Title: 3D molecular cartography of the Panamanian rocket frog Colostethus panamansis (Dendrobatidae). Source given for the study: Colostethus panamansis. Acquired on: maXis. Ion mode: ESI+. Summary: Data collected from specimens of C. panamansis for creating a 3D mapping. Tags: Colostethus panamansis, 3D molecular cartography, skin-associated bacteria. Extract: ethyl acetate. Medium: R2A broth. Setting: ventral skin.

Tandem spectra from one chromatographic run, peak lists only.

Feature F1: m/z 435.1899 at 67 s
large (> 25 %): 315.151 195.111 435.194 153.097 273.140 143.031 285.139
small (≤ 25 %): 279.133 316.152 165.096

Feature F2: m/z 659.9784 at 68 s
large (> 25 %): 242.924 258.899 122.926 378.898 226.949 190.911 248.880
small (≤ 25 %): 316.867 244.924 174.936

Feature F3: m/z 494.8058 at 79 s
large (> 25 %): 122.924 493.198 373.157
small (≤ 25 %): 190.910 206.884 124.923 211.106 343.141 258.896 331.145

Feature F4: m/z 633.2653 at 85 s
large (> 25 %): 597.249 615.261 633.267 230.136 579.242 274.129 246.135 598.255 212.127
small (≤ 25 %): 228.123

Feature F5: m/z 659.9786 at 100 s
large (> 25 %): 605.236 641.257 623.246 189.084 624.242 230.138 606.239
small (≤ 25 %): 640.255 642.269 587.232

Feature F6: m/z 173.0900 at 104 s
large (> 25 %): 116.070 112.075
small (≤ 25 %): 173.090 98.064 117.072 98.970 116.103 171.114 127.090 114.038

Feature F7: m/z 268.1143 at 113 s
large (> 25 %): 211.107 210.125 110.073 156.076
small (≤ 25 %): 128.072 248.112 183.114 184.103 98.098 212.116

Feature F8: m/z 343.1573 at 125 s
large (> 25 %): 127.086 189.086 155.081
small (≤ 25 %): 128.088 286.142 110.059 175.122 190.089 162.076 138.052

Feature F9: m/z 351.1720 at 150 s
large (> 25 %): 267.133 126.092 223.143
small (≤ 25 %): 313.137 265.119 176.107 164.107 188.093 297.141 332.166

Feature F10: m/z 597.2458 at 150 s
large (> 25 %): 447.177 477.186 417.163 507.189 248.125 513.213 459.166 308.150 525.214 355.161

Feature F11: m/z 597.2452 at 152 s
large (> 25 %): 447.176 417.166 477.190 513.209 387.159 248.126 429.168 290.137 399.158 278.137

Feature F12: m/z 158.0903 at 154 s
large (> 25 %): 112.086
small (≤ 25 %): 158.094 96.042 141.064 99.020 113.071 113.100 138.979

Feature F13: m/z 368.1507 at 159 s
large (> 25 %): 332.135 350.147 188.093 283.092 269.116 205.089 194.042 333.139 159.073
small (≤ 25 %): 331.113

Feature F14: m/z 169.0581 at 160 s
large (> 25 %): 134.060
small (≤ 25 %): 152.072 124.076 141.066 113.069 123.075 154.028 128.952 122.060 125.071

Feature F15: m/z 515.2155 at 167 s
large (> 25 %): 515.221 155.043
small (≤ 25 %): 205.083 311.141 351.140 386.171 148.038 294.119 244.119 269.075

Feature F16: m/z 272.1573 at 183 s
large (> 25 %): 211.107
small (≤ 25 %): 270.155 141.066 212.111 183.113 165.102 169.134 109.030 175.115 184.115

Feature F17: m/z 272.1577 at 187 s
large (> 25 %): 144.066 211.107 116.068 169.133
small (≤ 25 %): 212.109 183.115 141.068 270.158 222.111 209.133

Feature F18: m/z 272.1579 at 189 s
large (> 25 %): 144.064 211.107 169.136
small (≤ 25 %): 116.072 145.069 270.151 142.087 149.096 221.103 227.138

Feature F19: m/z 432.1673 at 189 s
large (> 25 %): 189.086
small (≤ 25 %): 173.059 153.103 145.063 294.182 96.082 181.097 185.083 396.218 148.072

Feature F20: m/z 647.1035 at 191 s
large (> 25 %): 112.050
small (≤ 25 %): 113.051 324.060 285.150 542.578 532.923 95.026 320.177 103.039 179.030

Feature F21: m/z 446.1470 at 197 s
large (> 25 %): 152.056 314.112 176.057
small (≤ 25 %): 194.066 278.086 296.100 315.110 218.068 164.057 135.032

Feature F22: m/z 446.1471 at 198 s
large (> 25 %): 152.056 314.109 194.068
small (≤ 25 %): 176.057 296.100 260.076 278.088 153.060 315.118 189.084

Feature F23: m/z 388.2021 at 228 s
large (> 25 %): 179.118 207.112 304.165 209.129
small (≤ 25 %): 352.185 334.176 316.164 305.161 340.159 180.116

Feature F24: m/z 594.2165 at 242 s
large (> 25 %): 189.086
small (≤ 25 %): 322.106 352.112 299.093 150.058 227.097 180.066 540.213 251.062 547.265

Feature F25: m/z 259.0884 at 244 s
large (> 25 %): 167.080 195.077 213.087 149.070 259.091 241.081 98.984
small (≤ 25 %): 121.075 196.080 256.942

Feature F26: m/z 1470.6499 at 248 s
large (> 25 %): 196.960 294.935 392.912 490.891 588.867 686.845
small (≤ 25 %): 784.817 882.802 980.772 1078.774

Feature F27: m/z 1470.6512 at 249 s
large (> 25 %): 392.916 196.961 294.939 588.869 490.891 686.849
small (≤ 25 %): 784.824 882.796 980.771 98.983

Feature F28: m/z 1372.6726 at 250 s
large (> 25 %): 392.917 294.939 196.961 490.893 588.864
small (≤ 25 %): 686.846 882.800 784.836 98.984 294.902

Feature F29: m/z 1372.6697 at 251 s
large (> 25 %): 392.914 294.937 490.892 196.961 588.872
small (≤ 25 %): 686.838 784.832 394.915 98.985 296.942

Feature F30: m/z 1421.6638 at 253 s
large (> 25 %): 196.960 392.913 294.939 490.889 588.868 686.846 784.832
small (≤ 25 %): 882.803 98.982 1078.735

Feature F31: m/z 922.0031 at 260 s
large (> 25 %): 430.867 350.883 234.916
small (≤ 25 %): 332.884 430.195 528.830 461.193 368.914 381.183 350.946

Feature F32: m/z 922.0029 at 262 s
large (> 25 %): 922.007 430.860
small (≤ 25 %): 350.892 196.961 528.841 629.790 448.870 628.532 234.928 435.698

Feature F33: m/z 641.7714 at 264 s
large (> 25 %): 365.861 347.851
small (≤ 25 %): 285.893 249.873 445.828 348.861 350.860 366.870 367.858 286.899

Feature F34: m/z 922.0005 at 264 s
large (> 25 %): 922.009 430.860
small (≤ 25 %): 350.893 562.953 528.828 565.966 234.901 352.904 416.866 441.181

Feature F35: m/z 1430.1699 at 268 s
large (> 25 %): 196.959 294.937 392.919
small (≤ 25 %): 588.875 98.986 490.893 801.842 507.928 997.798 409.955

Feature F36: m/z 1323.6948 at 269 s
large (> 25 %): 196.960 294.938 392.919 490.889 588.865
small (≤ 25 %): 245.079 185.092 686.870 441.033 1078.770

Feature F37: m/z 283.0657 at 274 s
large (> 25 %): 185.092 139.087 111.093
small (≤ 25 %): 157.097 267.881 110.104 186.095 99.985 111.068 107.079

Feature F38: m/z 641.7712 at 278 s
large (> 25 %): 365.861 347.848
small (≤ 25 %): 268.893 267.881 445.821 249.872 285.894 252.879 288.896 348.845

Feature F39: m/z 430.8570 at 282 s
large (> 25 %): 270.928 252.921 234.907
small (≤ 25 %): 190.964 187.109 288.934 152.050 154.941 332.899 215.105

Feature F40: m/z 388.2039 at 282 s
large (> 25 %): 179.116 304.165 209.127 207.112 238.156
small (≤ 25 %): 305.167 388.199 334.175 352.187 155.032

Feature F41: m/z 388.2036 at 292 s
large (> 25 %): 179.117 209.127 304.166 238.155 207.114
small (≤ 25 %): 334.174 239.156 305.168 370.198 388.205

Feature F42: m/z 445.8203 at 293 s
large (> 25 %): 285.892 267.888 249.873
small (≤ 25 %): 268.894 196.024 365.860 152.062 265.118 270.923 347.849

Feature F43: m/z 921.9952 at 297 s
large (> 25 %): 445.832 434.992 430.862 514.831 402.183 906.432 350.892 283.083 449.204 194.120

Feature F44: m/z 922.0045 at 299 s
large (> 25 %): 922.011
small (≤ 25 %): 200.033 218.941 350.908 142.937 240.920 490.910 450.750 235.970 689.314

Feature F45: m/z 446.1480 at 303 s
large (> 25 %): 152.056 314.112
small (≤ 25 %): 194.068 278.086 285.894 176.057 296.093 267.878 164.058 153.061

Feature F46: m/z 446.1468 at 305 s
large (> 25 %): 152.057 314.109 194.067
small (≤ 25 %): 296.098 176.057 278.083 260.075 153.061 230.065 206.065

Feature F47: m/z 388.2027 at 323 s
large (> 25 %): 179.118 304.167 209.127 207.112
small (≤ 25 %): 334.176 180.121 305.164 352.185 208.109 388.207

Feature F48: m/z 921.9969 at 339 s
large (> 25 %): 922.008
small (≤ 25 %): 200.112 665.712 328.025 259.090 325.101 582.050 290.138 513.059 249.071

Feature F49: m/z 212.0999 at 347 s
large (> 25 %): 125.071 195.077
small (≤ 25 %): 188.930 153.060 167.113 136.082 132.082 166.956 192.947 154.070

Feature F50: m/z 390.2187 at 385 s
large (> 25 %): 209.129 181.134 238.155 306.179 179.118 211.144 207.113 304.168
small (≤ 25 %): 183.148 336.192

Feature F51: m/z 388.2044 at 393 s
large (> 25 %): 238.154 209.128 304.159 179.115 181.136 306.179
small (≤ 25 %): 207.111 211.147 127.085 239.157

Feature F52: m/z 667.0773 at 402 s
large (> 25 %): 622.030
small (≤ 25 %): 623.024 540.013 262.891 451.185 179.121 278.999 537.423 228.138 623.081

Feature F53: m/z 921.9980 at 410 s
large (> 25 %): 922.003
small (≤ 25 %): 155.079 484.848 300.115 381.171 913.185 624.183 910.271 390.229 226.031

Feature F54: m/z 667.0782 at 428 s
large (> 25 %): 622.026 623.035
small (≤ 25 %): 624.040 152.052 477.992 236.098 274.109 144.982 613.295 416.089

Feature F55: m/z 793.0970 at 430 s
large (> 25 %): 348.072
small (≤ 25 %): 136.062 349.082 350.074 747.695 554.196 655.025 175.089 174.036 742.095

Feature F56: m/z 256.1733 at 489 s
large (> 25 %): 197.129 169.134
small (≤ 25 %): 127.085 98.060 198.126 124.113 170.136 149.022 196.147 195.108

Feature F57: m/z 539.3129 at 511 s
large (> 25 %): 155.081 183.149 329.182 272.161 254.150 539.316 226.157 127.086 197.128 120.080

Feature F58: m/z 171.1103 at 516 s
large (> 25 %): 169.075
small (≤ 25 %): 115.053 98.099 113.034 143.113 156.084 119.067 151.078 169.124 142.095

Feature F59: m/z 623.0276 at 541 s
large (> 25 %): 623.032 540.004 477.987 558.017
small (≤ 25 %): 475.992 455.985 393.970 413.974 541.007 415.970

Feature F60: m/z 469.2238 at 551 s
large (> 25 %): 181.097 197.128 209.092 243.132
small (≤ 25 %): 338.135 102.057 132.102 198.131 244.134 227.102

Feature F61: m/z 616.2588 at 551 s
large (> 25 %): 338.135 166.052 197.129 209.091 279.140 181.099 423.225 215.139 102.054
small (≤ 25 %): 451.218

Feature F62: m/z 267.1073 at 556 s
large (> 25 %): 182.049
small (≤ 25 %): 134.046 165.023 231.065 184.046 194.051 205.054 200.091 175.090 183.053

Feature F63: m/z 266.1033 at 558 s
large (> 25 %): 182.048
small (≤ 25 %): 134.047 248.099 165.019 231.073 152.052 167.031 221.116 192.094 183.047

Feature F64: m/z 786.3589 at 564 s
large (> 25 %): 229.155 213.087 284.123 487.183
small (≤ 25 %): 558.217 512.273 230.158 300.190 488.184 214.091

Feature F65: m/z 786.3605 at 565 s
large (> 25 %): 229.154 213.087 487.181 284.124
small (≤ 25 %): 230.157 558.219 512.271 214.089 488.185 285.129

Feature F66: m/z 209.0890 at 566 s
large (> 25 %): 120.080 103.051
small (≤ 25 %): 121.084 138.127 114.093 183.155 154.075 155.151 154.145 194.120

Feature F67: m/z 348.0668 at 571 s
large (> 25 %): 136.061
small (≤ 25 %): 152.056 348.066 137.068 164.996 115.038 138.053 256.081 135.029 122.992

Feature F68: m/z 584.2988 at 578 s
large (> 25 %): 229.155 120.079
small (≤ 25 %): 245.129 230.156 376.225 328.160 209.086 181.100 217.129 183.147

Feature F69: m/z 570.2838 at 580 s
large (> 25 %): 263.140 360.190 136.061
small (≤ 25 %): 264.140 230.112 361.195 183.113 229.155 195.106 217.126

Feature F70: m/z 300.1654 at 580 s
large (> 25 %): 130.063
small (≤ 25 %): 131.070 159.092 227.152 134.058 179.110 154.088 95.090 109.106 129.990

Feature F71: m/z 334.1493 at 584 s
large (> 25 %): 130.065
small (≤ 25 %): 132.077 170.060 187.088 131.068 136.060 213.069 231.104 194.082 266.099

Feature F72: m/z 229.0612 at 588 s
large (> 25 %): 212.038 158.024
small (≤ 25 %): 213.039 214.032 108.043 125.069 183.055 184.038 159.027 142.039

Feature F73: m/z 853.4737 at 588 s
large (> 25 %): 183.148 413.183 623.317 385.187 595.320 266.115 510.226 324.226 441.301 211.144

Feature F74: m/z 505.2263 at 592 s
large (> 25 %): 211.109 141.100 102.054
small (≤ 25 %): 444.359 328.128 136.075 171.077 170.070 120.079 152.053

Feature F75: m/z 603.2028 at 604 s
large (> 25 %): 345.129
small (≤ 25 %): 346.138 189.091 136.060 120.074 327.119 173.050 211.105 197.082 308.128

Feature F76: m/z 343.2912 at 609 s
large (> 25 %): 240.231 141.102 211.104
small (≤ 25 %): 241.232 341.140 128.075 165.168 186.071 169.050 163.042

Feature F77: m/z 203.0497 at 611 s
large (> 25 %): 186.048 185.043
small (≤ 25 %): 203.054 187.050 125.005 184.033 188.042 109.008 171.024 126.011

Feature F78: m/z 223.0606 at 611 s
large (> 25 %): 209.010 191.001 207.030 137.068 211.010
small (≤ 25 %): 129.071 208.035 133.008 122.104 157.072

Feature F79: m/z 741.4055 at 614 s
large (> 25 %): 380.161 283.106 255.111
small (≤ 25 %): 284.111 381.161 465.250 120.079 493.246 494.244 417.134

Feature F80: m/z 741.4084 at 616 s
large (> 25 %): 283.108 380.161 255.113 381.163 245.090
small (≤ 25 %): 284.116 493.243 494.242 417.138 465.260

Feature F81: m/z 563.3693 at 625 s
large (> 25 %): 563.377
small (≤ 25 %): 206.109 279.146 309.199 313.179 168.094 388.162 152.053 136.062 235.091

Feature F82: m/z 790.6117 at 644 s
large (> 25 %): 150.054 682.555
small (≤ 25 %): 190.090 121.102 137.130 683.564 426.115 191.178 684.559 342.232

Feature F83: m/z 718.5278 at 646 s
large (> 25 %): 577.516 578.522 575.498
small (≤ 25 %): 579.520 239.241 123.039 563.503 265.251 95.087 209.990

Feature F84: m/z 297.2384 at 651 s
large (> 25 %): 283.030 267.003 265.020 284.028 281.049 268.003
small (≤ 25 %): 225.042 285.026 183.091 264.796

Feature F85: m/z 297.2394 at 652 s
large (> 25 %): 283.029 267.001 225.046 284.027 265.019
small (≤ 25 %): 281.055 268.981 266.022 249.008 250.983

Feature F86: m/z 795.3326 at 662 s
large (> 25 %): 795.340
small (≤ 25 %): 706.341 749.348 191.103 367.157 355.234 357.132 793.311 331.032 378.755

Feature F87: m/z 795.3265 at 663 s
large (> 25 %): 705.346 164.927 307.190 504.181 444.187 388.234 379.203 523.315 559.519 135.042

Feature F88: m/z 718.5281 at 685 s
large (> 25 %): 577.522 578.518
small (≤ 25 %): 575.489 576.504 563.499 579.527 265.259 237.219 135.116 121.102

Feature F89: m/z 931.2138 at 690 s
large (> 25 %): 929.228 356.071 357.067 355.073 361.030 373.099
small (≤ 25 %): 371.105 299.069 358.063 359.025

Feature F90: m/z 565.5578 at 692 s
large (> 25 %): 282.277 310.309
small (≤ 25 %): 327.342 311.311 281.293 565.566 299.303 283.279 211.112 563.343

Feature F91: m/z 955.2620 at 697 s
large (> 25 %): 554.007
small (≤ 25 %): 955.270 555.002 355.077 686.083 587.571 556.002 251.087 383.231 687.085

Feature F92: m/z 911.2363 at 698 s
large (> 25 %): 554.007
small (≤ 25 %): 911.240 147.101 642.049 555.011 103.072 909.417 239.090 191.131 430.086

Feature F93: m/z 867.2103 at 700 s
large (> 25 %): 554.008 563.503 564.515
small (≤ 25 %): 555.001 565.480 867.211 191.125 177.110 587.546 566.483

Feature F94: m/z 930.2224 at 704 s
large (> 25 %): 355.069 357.069 356.069 930.227 299.062 359.029 373.096 361.027 371.101 358.068

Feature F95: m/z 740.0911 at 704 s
large (> 25 %): 740.096 242.139
small (≤ 25 %): 164.006 185.076 603.536 737.516 443.251 577.520 738.511 425.087

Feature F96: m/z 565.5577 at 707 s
large (> 25 %): 282.278 310.312
small (≤ 25 %): 327.334 311.312 309.325 281.295 562.399 299.300 283.284 312.306

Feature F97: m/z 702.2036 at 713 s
large (> 25 %): 355.071 223.063 299.059 359.027 285.009 356.074 371.102
small (≤ 25 %): 563.510 429.095 372.104

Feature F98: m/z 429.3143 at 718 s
large (> 25 %): 429.320
small (≤ 25 %): 170.082 137.069 427.246 319.303 311.289 194.117 130.926 222.152 345.150

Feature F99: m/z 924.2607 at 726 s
large (> 25 %): 355.071 371.102 359.031 356.071 429.089 299.061
small (≤ 25 %): 167.056 373.095 223.062 445.119

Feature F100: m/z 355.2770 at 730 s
large (> 25 %): 355.280
small (≤ 25 %): 103.075 311.200 132.071 293.193 237.125 118.083 177.140 196.117 189.027

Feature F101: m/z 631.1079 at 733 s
large (> 25 %): 631.111 355.067 223.062 356.069 299.058
small (≤ 25 %): 357.071 371.094 225.043 285.013 359.024

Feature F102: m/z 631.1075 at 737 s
large (> 25 %): 631.112
small (≤ 25 %): 355.072 299.062 223.061 359.026 357.064 300.064 356.071 360.029 285.014

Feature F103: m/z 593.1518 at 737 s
large (> 25 %): 355.068 285.007 299.058 239.092 310.308 266.999 356.067 300.061 167.054
small (≤ 25 %): 418.986

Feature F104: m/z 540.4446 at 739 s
large (> 25 %): 282.278
small (≤ 25 %): 283.278 461.264 281.290 300.315 327.205 538.532 133.086 485.310 117.090

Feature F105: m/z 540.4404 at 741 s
large (> 25 %): 282.280
small (≤ 25 %): 283.280 133.083 281.293 485.303 259.120 537.529 461.278 299.301 365.066

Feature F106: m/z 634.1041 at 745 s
large (> 25 %): 632.114 631.111 357.067 356.070 358.068 299.065 300.065 302.059 223.065 287.007

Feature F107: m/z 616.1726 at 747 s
large (> 25 %): 357.068 358.070 356.069 359.066 301.060 239.096 241.092 300.062 299.061 167.055

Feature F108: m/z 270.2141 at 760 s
large (> 25 %): 225.158 168.105 207.147 226.143
small (≤ 25 %): 139.075 98.062 169.107 167.114 140.104 97.078

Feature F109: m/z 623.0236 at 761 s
large (> 25 %): 623.033 540.005 477.986 558.016 455.990
small (≤ 25 %): 393.973 413.979 331.955 475.995 415.970

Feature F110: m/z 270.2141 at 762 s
large (> 25 %): 225.161 226.145 168.101
small (≤ 25 %): 167.120 207.150 169.091 270.215 140.107 126.091 115.044

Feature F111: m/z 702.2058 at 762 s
large (> 25 %): 355.068 299.058 285.010 359.030 225.042 223.062 360.030 356.074 429.080 281.051

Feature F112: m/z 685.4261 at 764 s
large (> 25 %): 685.436
small (≤ 25 %): 441.194 682.267 608.422 449.053 585.056 340.112 368.160 279.130 289.015

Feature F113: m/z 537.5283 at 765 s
large (> 25 %): 282.278 283.282
small (≤ 25 %): 299.304 281.293 284.281 300.306 537.523

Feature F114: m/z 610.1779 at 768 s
large (> 25 %): 355.071 299.062 239.094 285.008 167.054 356.072
small (≤ 25 %): 357.067 418.997 373.084 300.062

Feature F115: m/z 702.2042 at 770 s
large (> 25 %): 355.069 359.029 223.062 299.062 429.090 285.013 356.072 360.027 371.096 225.046

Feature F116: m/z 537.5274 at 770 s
large (> 25 %): 282.280
small (≤ 25 %): 283.280 299.306 281.292 461.276 300.309 537.527 485.312 118.092

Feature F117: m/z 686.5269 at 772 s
large (> 25 %): 133.087 376.325 99.063 683.398 241.094 442.318 494.387 157.088 329.249 256.230

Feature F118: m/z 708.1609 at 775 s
large (> 25 %): 357.070 358.068 223.064 355.071 225.063 708.172 302.061 224.061 299.062 301.060
